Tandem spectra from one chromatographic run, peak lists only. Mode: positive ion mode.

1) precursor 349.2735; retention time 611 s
<p m="95.085" h="100"/>, <p m="85.101" h="98"/>, <p m="107.085" h="93"/>, <p m="119.085" h="92"/>, <p m="81.070" h="91"/>, <p m="145.101" h="89"/>, <p m="109.101" h="83"/>, <p m="121.101" h="71"/>, <p m="157.101" h="68"/>, <p m="133.101" h="65"/>, <p m="317.211" h="65"/>, <p m="109.065" h="63"/>, <p m="105.070" h="58"/>, <p m="93.070" h="56"/>

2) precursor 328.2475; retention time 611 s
<p m="141.127" h="100"/>, <p m="125.096" h="30"/>, <p m="175.015" h="24"/>, <p m="123.116" h="20"/>, <p m="81.070" h="14"/>, <p m="95.085" h="14"/>, <p m="279.195" h="12"/>, <p m="153.091" h="11"/>, <p m="107.085" h="10"/>, <p m="311.220" h="9"/>, <p m="171.101" h="9"/>, <p m="293.210" h="9"/>, <p m="127.111" h="8"/>, <p m="93.070" h="7"/>

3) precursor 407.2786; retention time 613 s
<p m="109.101" h="100"/>, <p m="83.049" h="50"/>, <p m="193.158" h="48"/>, <p m="95.049" h="41"/>, <p m="81.070" h="31"/>, <p m="159.117" h="29"/>, <p m="123.117" h="28"/>, <p m="121.101" h="27"/>, <p m="93.070" h="26"/>, <p m="109.065" h="25"/>, <p m="135.117" h="25"/>, <p m="95.085" h="25"/>, <p m="151.112" h="25"/>, <p m="107.085" h="22"/>

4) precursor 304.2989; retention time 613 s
<p m="304.299" h="100"/>, <p m="91.054" h="39"/>, <p m="212.237" h="22"/>, <p m="80.049" h="3"/>

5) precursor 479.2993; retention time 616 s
<p m="109.101" h="100"/>, <p m="193.158" h="45"/>, <p m="83.049" h="42"/>, <p m="145.101" h="36"/>, <p m="81.070" h="25"/>, <p m="123.117" h="25"/>, <p m="93.070" h="24"/>, <p m="151.112" h="24"/>, <p m="159.117" h="23"/>, <p m="479.299" h="21"/>, <p m="205.122" h="19"/>, <p m="107.085" h="19"/>, <p m="121.101" h="19"/>, <p m="109.065" h="18"/>

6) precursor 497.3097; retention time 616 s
<p m="109.101" h="100"/>, <p m="461.289" h="56"/>, <p m="393.227" h="55"/>, <p m="193.158" h="42"/>, <p m="83.049" h="42"/>, <p m="145.101" h="35"/>, <p m="205.122" h="28"/>, <p m="303.194" h="26"/>, <p m="159.117" h="24"/>, <p m="93.070" h="23"/>, <p m="285.184" h="23"/>, <p m="81.070" h="22"/>, <p m="151.112" h="21"/>, <p m="229.122" h="21"/>

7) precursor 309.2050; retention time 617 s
<p m="115.039" h="100"/>, <p m="221.117" h="90"/>, <p m="85.028" h="74"/>, <p m="175.112" h="34"/>, <p m="253.143" h="25"/>, <p m="193.122" h="19"/>, <p m="203.106" h="14"/>, <p m="87.044" h="14"/>, <p m="133.101" h="13"/>, <p m="161.096" h="11"/>, <p m="309.209" h="9"/>, <p m="165.055" h="9"/>, <p m="147.116" h="6"/>, <p m="137.060" h="6"/>

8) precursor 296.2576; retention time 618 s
<p m="279.231" h="100"/>, <p m="95.085" h="61"/>, <p m="81.070" h="59"/>, <p m="153.127" h="48"/>, <p m="261.221" h="45"/>, <p m="121.101" h="42"/>, <p m="135.117" h="39"/>, <p m="109.101" h="37"/>, <p m="107.085" h="37"/>, <p m="93.070" h="34"/>, <p m="83.086" h="33"/>, <p m="296.258" h="28"/>, <p m="243.210" h="25"/>, <p m="233.227" h="24"/>

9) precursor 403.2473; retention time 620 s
<p m="403.246" h="100"/>, <p m="147.080" h="98"/>, <p m="123.117" h="43"/>, <p m="285.221" h="41"/>, <p m="175.112" h="30"/>, <p m="189.127" h="20"/>, <p m="81.070" h="18"/>, <p m="147.117" h="17"/>, <p m="95.085" h="16"/>, <p m="149.096" h="16"/>, <p m="133.101" h="14"/>, <p m="109.101" h="13"/>, <p m="121.101" h="13"/>, <p m="243.175" h="12"/>

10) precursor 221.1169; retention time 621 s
<p m="161.096" h="100"/>, <p m="165.054" h="77"/>, <p m="221.117" h="72"/>, <p m="179.106" h="62"/>, <p m="175.111" h="24"/>, <p m="203.106" h="23"/>, <p m="137.060" h="14"/>, <p m="133.101" h="5"/>, <p m="193.122" h="4"/>, <p m="105.070" h="3"/>, <p m="147.117" h="2"/>, <p m="119.085" h="2"/>, <p m="151.075" h="2"/>, <p m="147.080" h="2"/>

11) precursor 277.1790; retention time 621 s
<p m="161.096" h="100"/>, <p m="221.117" h="76"/>, <p m="203.106" h="74"/>, <p m="277.179" h="37"/>, <p m="165.055" h="34"/>, <p m="175.112" h="32"/>, <p m="151.112" h="27"/>, <p m="179.106" h="25"/>, <p m="245.153" h="12"/>, <p m="219.137" h="11"/>, <p m="236.173" h="11"/>, <p m="95.085" h="11"/>, <p m="105.070" h="11"/>, <p m="133.101" h="11"/>

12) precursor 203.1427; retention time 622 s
<p m="203.143" h="100"/>, <p m="185.132" h="30"/>, <p m="170.109" h="12"/>, <p m="157.101" h="6"/>, <p m="119.085" h="3"/>, <p m="161.132" h="3"/>, <p m="143.085" h="1"/>, <p m="159.117" h="1"/>, <p m="145.101" h="1"/>, <p m="161.096" h="1"/>, <p m="156.093" h="1"/>, <p m="155.085" h="1"/>

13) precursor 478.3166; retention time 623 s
<p m="95.085" h="100"/>, <p m="81.070" h="99"/>, <p m="109.101" h="84"/>, <p m="133.101" h="79"/>, <p m="145.101" h="78"/>, <p m="107.085" h="75"/>, <p m="119.085" h="61"/>, <p m="93.070" h="53"/>, <p m="121.101" h="53"/>, <p m="149.096" h="50"/>, <p m="105.070" h="50"/>, <p m="85.065" h="49"/>, <p m="123.117" h="49"/>, <p m="167.107" h="48"/>

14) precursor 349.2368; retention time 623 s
<p m="109.101" h="100"/>, <p m="133.101" h="73"/>, <p m="161.096" h="72"/>, <p m="189.091" h="54"/>, <p m="225.111" h="42"/>, <p m="349.235" h="38"/>, <p m="123.117" h="35"/>, <p m="207.101" h="34"/>, <p m="119.085" h="33"/>, <p m="81.070" h="31"/>, <p m="93.070" h="31"/>, <p m="107.085" h="29"/>, <p m="151.111" h="29"/>, <p m="147.080" h="28"/>

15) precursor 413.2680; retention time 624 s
<p m="125.096" h="100"/>, <p m="109.101" h="83"/>, <p m="81.070" h="78"/>, <p m="133.101" h="75"/>, <p m="135.080" h="70"/>, <p m="95.085" h="69"/>, <p m="107.085" h="61"/>, <p m="219.101" h="54"/>, <p m="121.101" h="53"/>, <p m="119.086" h="53"/>, <p m="123.080" h="51"/>, <p m="161.096" h="51"/>, <p m="109.064" h="50"/>, <p m="145.101" h="48"/>

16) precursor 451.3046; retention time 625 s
<p m="143.070" h="100"/>, <p m="95.085" h="24"/>, <p m="125.060" h="20"/>, <p m="137.096" h="18"/>, <p m="109.101" h="17"/>, <p m="97.065" h="15"/>, <p m="121.101" h="15"/>, <p m="107.085" h="15"/>, <p m="83.049" h="15"/>, <p m="433.297" h="14"/>, <p m="93.070" h="14"/>, <p m="81.070" h="11"/>, <p m="119.086" h="11"/>, <p m="147.117" h="11"/>

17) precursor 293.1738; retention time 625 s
<p m="293.174" h="100"/>, <p m="237.112" h="98"/>, <p m="209.117" h="39"/>, <p m="181.049" h="31"/>, <p m="191.106" h="12"/>, <p m="153.054" h="12"/>, <p m="219.101" h="10"/>, <p m="111.044" h="9"/>, <p m="251.127" h="6"/>, <p m="195.101" h="5"/>, <p m="163.039" h="4"/>, <p m="163.111" h="3"/>, <p m="173.096" h="3"/>, <p m="149.096" h="3"/>

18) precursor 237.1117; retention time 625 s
<p m="209.117" h="100"/>, <p m="237.112" h="74"/>, <p m="181.049" h="72"/>, <p m="153.054" h="44"/>, <p m="111.044" h="35"/>, <p m="191.106" h="27"/>, <p m="195.101" h="17"/>, <p m="219.101" h="16"/>, <p m="181.122" h="13"/>, <p m="111.080" h="13"/>, <p m="125.060" h="12"/>, <p m="163.039" h="12"/>, <p m="135.044" h="10"/>, <p m="163.111" h="8"/>

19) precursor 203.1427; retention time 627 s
<p m="203.143" h="100"/>, <p m="185.132" h="29"/>, <p m="170.109" h="11"/>, <p m="157.101" h="6"/>, <p m="161.096" h="6"/>, <p m="119.085" h="4"/>, <p m="133.101" h="3"/>, <p m="161.132" h="3"/>, <p m="159.117" h="2"/>, <p m="147.117" h="2"/>, <p m="145.101" h="2"/>, <p m="105.070" h="2"/>, <p m="143.085" h="2"/>, <p m="95.086" h="1"/>

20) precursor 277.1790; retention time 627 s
<p m="235.169" h="100"/>, <p m="277.180" h="93"/>, <p m="179.106" h="15"/>, <p m="161.096" h="7"/>, <p m="95.086" h="6"/>, <p m="203.106" h="5"/>, <p m="221.117" h="5"/>, <p m="121.101" h="4"/>, <p m="133.101" h="4"/>, <p m="245.153" h="4"/>, <p m="119.085" h="4"/>, <p m="217.159" h="4"/>, <p m="159.117" h="4"/>, <p m="107.085" h="4"/>

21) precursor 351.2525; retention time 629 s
<p m="351.250" h="100"/>, <p m="159.117" h="87"/>, <p m="85.101" h="71"/>, <p m="109.101" h="61"/>, <p m="95.085" h="47"/>, <p m="119.086" h="42"/>, <p m="121.101" h="42"/>, <p m="81.070" h="40"/>, <p m="93.070" h="39"/>, <p m="133.101" h="36"/>, <p m="333.240" h="34"/>, <p m="137.096" h="33"/>, <p m="107.085" h="33"/>, <p m="145.101" h="33"/>

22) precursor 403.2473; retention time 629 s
<p m="133.101" h="100"/>, <p m="95.085" h="96"/>, <p m="403.244" h="95"/>, <p m="161.132" h="49"/>, <p m="169.086" h="40"/>, <p m="105.070" h="37"/>, <p m="107.085" h="35"/>, <p m="109.101" h="35"/>, <p m="119.085" h="34"/>, <p m="137.096" h="34"/>, <p m="149.096" h="28"/>, <p m="81.070" h="28"/>, <p m="151.075" h="27"/>, <p m="121.101" h="26"/>

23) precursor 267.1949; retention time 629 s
<p m="235.169" h="100"/>, <p m="175.148" h="98"/>, <p m="207.174" h="84"/>, <p m="95.085" h="82"/>, <p m="93.070" h="66"/>, <p m="81.070" h="66"/>, <p m="107.085" h="64"/>, <p m="109.101" h="62"/>, <p m="119.085" h="61"/>, <p m="133.101" h="56"/>, <p m="98.984" h="52"/>, <p m="109.065" h="51"/>, <p m="217.158" h="49"/>, <p m="161.096" h="48"/>

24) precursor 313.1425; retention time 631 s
<p m="91.054" h="100"/>, <p m="149.023" h="47"/>, <p m="133.101" h="9"/>, <p m="81.070" h="8"/>, <p m="119.085" h="8"/>, <p m="121.101" h="8"/>, <p m="95.085" h="7"/>, <p m="109.101" h="7"/>, <p m="145.101" h="7"/>, <p m="107.085" h="6"/>, <p m="93.070" h="6"/>, <p m="159.117" h="5"/>, <p m="105.070" h="5"/>, <p m="171.116" h="5"/>

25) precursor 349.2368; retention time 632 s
<p m="349.238" h="100"/>, <p m="317.211" h="30"/>, <p m="95.085" h="29"/>, <p m="107.085" h="28"/>, <p m="121.101" h="26"/>, <p m="109.101" h="25"/>, <p m="133.101" h="25"/>, <p m="119.086" h="24"/>, <p m="331.226" h="23"/>, <p m="81.070" h="21"/>, <p m="93.070" h="20"/>, <p m="109.065" h="20"/>, <p m="159.117" h="20"/>, <p m="135.080" h="19"/>

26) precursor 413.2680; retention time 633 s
<p m="83.013" h="100"/>, <p m="125.096" h="84"/>, <p m="413.263" h="72"/>, <p m="203.106" h="53"/>, <p m="109.101" h="46"/>, <p m="137.096" h="43"/>, <p m="193.158" h="40"/>, <p m="123.080" h="34"/>, <p m="107.085" h="31"/>, <p m="139.039" h="30"/>, <p m="247.132" h="30"/>, <p m="95.085" h="30"/>, <p m="135.117" h="27"/>, <p m="395.254" h="27"/>

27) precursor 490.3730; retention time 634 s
<p m="104.107" h="100"/>, <p m="490.373" h="89"/>, <p m="132.102" h="18"/>, <p m="86.096" h="3"/>, <p m="109.101" h="2"/>, <p m="95.085" h="2"/>, <p m="107.085" h="1"/>, <p m="133.101" h="1"/>, <p m="81.070" h="1"/>, <p m="119.085" h="1"/>

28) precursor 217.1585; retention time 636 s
<p m="217.158" h="100"/>, <p m="171.117" h="19"/>, <p m="199.148" h="16"/>, <p m="157.101" h="4"/>, <p m="133.101" h="3"/>, <p m="170.109" h="3"/>, <p m="175.148" h="3"/>, <p m="173.132" h="2"/>, <p m="184.124" h="2"/>, <p m="143.085" h="2"/>, <p m="161.096" h="2"/>, <p m="159.117" h="2"/>, <p m="119.085" h="2"/>, <p m="175.112" h="1"/>

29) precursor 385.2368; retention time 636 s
<p m="159.117" h="100"/>, <p m="95.085" h="80"/>, <p m="267.210" h="75"/>, <p m="173.132" h="73"/>, <p m="324.325" h="60"/>, <p m="225.164" h="47"/>, <p m="385.234" h="46"/>, <p m="169.101" h="35"/>, <p m="109.101" h="34"/>, <p m="183.117" h="32"/>, <p m="171.117" h="29"/>, <p m="185.132" h="26"/>, <p m="197.132" h="26"/>, <p m="211.148" h="25"/>

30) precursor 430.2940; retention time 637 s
<p m="83.013" h="100"/>, <p m="219.101" h="60"/>, <p m="311.294" h="44"/>, <p m="185.096" h="12"/>, <p m="125.096" h="10"/>, <p m="413.271" h="10"/>, <p m="107.085" h="8"/>, <p m="119.086" h="7"/>, <p m="95.085" h="6"/>, <p m="109.101" h="5"/>, <p m="121.101" h="5"/>, <p m="135.117" h="5"/>, <p m="135.080" h="4"/>, <p m="137.096" h="4"/>
